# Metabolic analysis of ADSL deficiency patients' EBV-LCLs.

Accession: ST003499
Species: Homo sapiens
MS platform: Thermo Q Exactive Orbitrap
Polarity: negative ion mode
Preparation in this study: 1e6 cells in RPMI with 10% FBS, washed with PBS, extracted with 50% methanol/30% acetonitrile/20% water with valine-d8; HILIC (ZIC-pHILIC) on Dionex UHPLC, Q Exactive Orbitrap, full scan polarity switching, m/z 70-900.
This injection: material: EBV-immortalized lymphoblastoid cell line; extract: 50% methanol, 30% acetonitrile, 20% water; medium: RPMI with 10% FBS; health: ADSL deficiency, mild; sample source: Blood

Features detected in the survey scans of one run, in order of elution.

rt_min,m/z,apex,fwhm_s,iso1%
2.54,181.087,7.6e4,11,-
2.54,253.108,6.8e4,7,-
2.54,179.071,6.7e4,11,-
2.54,241.145,6.5e4,19,-
2.56,157.051,6.0e5,6,-
2.56,143.071,5.7e5,21,-
2.56,159.056,5.4e5,4,-
2.56,117.056,5.2e5,5,-
2.56,123.057,5.1e5,5,-
2.56,599.321,4.7e5,5,-
2.56,158.082,4.5e5,6,-
2.56,231.087,4.2e5,5,-
2.56,199.061,4.1e5,5,-
2.56,187.061,4.1e5,6,-
2.56,202.109,4.0e5,5,-
2.56,127.040,3.6e5,6,-
2.56,143.035,3.5e5,8,-
2.56,145.051,3.4e5,6,-
2.56,213.078,3.4e5,10,-
2.56,245.103,3.2e5,5,-
2.56,201.077,3.2e5,6,-
2.56,227.104,3.1e5,4,-
2.56,215.093,3.1e5,6,-
2.56,170.082,3.0e5,9,-
2.56,99.009,2.8e5,7,-
2.56,226.109,2.8e5,4,-
2.56,159.066,2.7e5,7,-
2.56,556.327,2.7e5,5,-
2.56,188.093,2.7e5,6,-
2.56,185.046,2.4e5,6,-
2.56,291.229,2.3e5,5,-
2.56,223.109,2.3e5,6,-
2.56,243.087,2.3e5,5,-
2.56,217.072,2.2e5,5,-
2.56,229.072,2.1e5,6,-
2.56,131.035,2.0e5,8,-
2.56,247.119,2.0e5,5,-
2.56,155.035,2.0e5,6,-
2.56,233.103,1.9e5,5,-
2.56,132.868,1.9e5,18,-
2.56,133.087,1.9e5,9,-
2.56,186.077,1.7e5,6,-
2.56,131.071,1.6e5,18,-
2.56,211.061,1.6e5,6,-
2.56,269.103,1.6e5,9,-
2.56,148.905,1.6e5,4,-
2.56,229.108,1.6e5,5,-
2.56,283.119,1.5e5,6,-
2.56,197.082,1.5e5,6,-
2.56,141.056,1.5e5,9,-
2.56,301.130,1.5e5,4,-
2.56,147.066,1.5e5,11,-
2.56,159.030,1.4e5,9,-
2.56,203.093,1.4e5,5,-
2.56,111.045,1.4e5,7,-
2.56,169.051,1.4e5,8,-
2.56,159.103,1.4e5,5,-
2.56,161.082,1.4e5,4,-
2.56,181.062,1.3e5,5,-
2.56,224.093,1.3e5,9,-
2.56,255.088,1.3e5,5,-
2.56,187.098,1.3e5,6,-
2.56,300.182,1.3e5,5,-
2.56,122.072,1.3e5,5,-
2.56,219.088,1.2e5,6,-
2.56,271.119,1.2e5,11,-
2.56,257.103,1.2e5,6,-
2.56,182.046,1.2e5,5,-
2.56,154.051,1.2e5,6,-
2.56,125.061,1.2e5,9,-
2.56,313.130,1.1e5,4,-
2.56,267.124,1.1e5,6,-
2.56,299.150,1.1e5,6,-
2.56,125.025,1.1e5,9,-
2.56,241.108,1.1e5,6,-
2.56,174.077,1.1e5,5,-
2.56,242.103,1.1e5,5,-
2.56,171.031,1.1e5,16,-
2.56,285.135,1.0e5,6,-
2.56,295.119,9.9e4,6,-
2.56,247.082,9.8e4,5,-
2.56,153.056,9.7e4,10,-
2.56,167.071,9.3e4,9,-
2.56,283.155,9.3e4,13,-
2.56,109.030,9.1e4,9,-
2.56,273.098,9.0e4,7,-
2.56,198.077,8.6e4,6,-
2.56,145.087,8.6e4,11,-
2.56,217.108,8.6e4,6,-
2.56,123.045,8.3e4,10,-
2.56,138.056,8.1e4,11,-
2.56,139.076,8.1e4,14,-
2.56,128.072,7.7e4,21,-
2.56,349.166,7.5e4,7,-
2.56,188.035,7.3e4,9,-
2.56,167.035,7.2e4,14,-
2.56,347.150,7.1e4,10,-
2.56,177.077,6.8e4,6,-
2.56,195.066,6.6e4,10,-
2.56,254.104,6.5e4,14,-
